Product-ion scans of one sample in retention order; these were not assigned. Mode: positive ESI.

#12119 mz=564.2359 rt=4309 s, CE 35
strong (>30%): 435.2411 489.1437 520.3683
medium (5-30%): 276.2172 332.1713 360.2173 386.2551 415.4184 416.3226 417.3084 434.3052 461.1449 545.6114 546.2785 547.2606
weak (<5%): 290.2101 316.2049 418.3384 433.2266 445.4318 479.2020 499.7078 502.3876 518.1213

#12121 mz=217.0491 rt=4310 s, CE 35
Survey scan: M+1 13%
strong (>30%): 201.9527
medium (5-30%): 173.0076 189.1159

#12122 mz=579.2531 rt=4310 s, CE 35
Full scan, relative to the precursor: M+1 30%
strong (>30%): 385.1619 433.1938 450.2971 561.4747 562.4464
medium (5-30%): 281.0771 300.0576 348.1813 356.1194 364.2607 366.1534 368.1599 369.2196 386.2618 392.1870 394.0988 404.3084 405.3188 410.1711 411.1940 415.3085 427.2286 519.2953 520.4042 533.2908 534.2968 535.4821 544.3901

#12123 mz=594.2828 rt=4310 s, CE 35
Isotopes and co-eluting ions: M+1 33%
strong (>30%): 403.2830
medium (5-30%): 519.3648
weak (<5%): 421.1906 576.3270

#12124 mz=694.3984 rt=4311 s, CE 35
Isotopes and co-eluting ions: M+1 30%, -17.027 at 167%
strong (>30%): 445.3745 635.0543 676.7478 677.4405
medium (5-30%): 427.2902 448.4021 479.1362 503.5615 516.1981 523.4962 549.1025 552.9230 553.6931 566.2333 568.1520 588.8780 590.9435 604.2697 612.2578 614.7233 629.8511 635.7266 640.0217 648.1115 649.7156 659.5396 663.3725 673.5870

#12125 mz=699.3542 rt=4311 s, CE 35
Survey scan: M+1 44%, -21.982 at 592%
strong (>30%): 537.4519
medium (5-30%): 365.2335 538.4970
weak (<5%): 347.2240 421.2857 680.5876

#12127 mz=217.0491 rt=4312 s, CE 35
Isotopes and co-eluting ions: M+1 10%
strong (>30%): 201.9807
medium (5-30%): 173.0935
weak (<5%): 188.9980

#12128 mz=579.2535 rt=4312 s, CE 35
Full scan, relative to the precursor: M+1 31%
strong (>30%): 300.0994 385.1834 433.1876 450.3009 561.4226 562.3124
medium (5-30%): 281.2004 348.1874 356.2195 364.1257 366.2396 368.1171 383.2560 392.2438 394.1798 404.1735 405.3472 409.2552 410.2375 411.2249 427.3043 451.3884 516.3680 519.3737 520.4805 533.5296 534.4122 544.3486

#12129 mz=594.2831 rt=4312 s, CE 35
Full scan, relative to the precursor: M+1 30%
strong (>30%): 403.2944
weak (<5%): 421.1640 519.2700

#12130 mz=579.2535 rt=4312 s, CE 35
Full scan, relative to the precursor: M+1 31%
strong (>30%): 385.1886 433.2409 561.4865 562.3744
medium (5-30%): 281.0736 300.2413 356.1496 364.2277 368.2047 386.2027 392.1729 394.1793 404.3448 405.3082 409.2410 410.2344 411.1581 427.2263 434.3723 450.2548 451.3159 519.3719 520.3480 533.3529 534.4089 535.4234 544.3345 563.3431

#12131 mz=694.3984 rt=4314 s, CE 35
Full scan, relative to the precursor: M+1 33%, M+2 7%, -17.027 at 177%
strong (>30%): 651.3895 676.9858 677.6226
medium (5-30%): 265.1871 271.1854 295.9686 421.4561 497.5211 503.6500 505.2463 523.4813 537.6984 556.9233 563.5561 565.6218 566.6229 603.3058 605.0108 612.5617 621.6697 634.5427 635.4589 643.8432 645.6030 658.0483 658.6626 662.9861 670.4068

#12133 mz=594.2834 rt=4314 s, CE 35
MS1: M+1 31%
strong (>30%): 403.2889
weak (<5%): 421.2122 519.2499

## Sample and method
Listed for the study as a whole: Petroselinum crispum, blank sample
Acquired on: LTQ-FT (Thermo Fisher Scientific)
Sample: tissue: root; organism: Petroselinum crispum; treatment: cultivation shelf grown; cultivar: Paramount
Data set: LC-MS analysis of parsley
Repository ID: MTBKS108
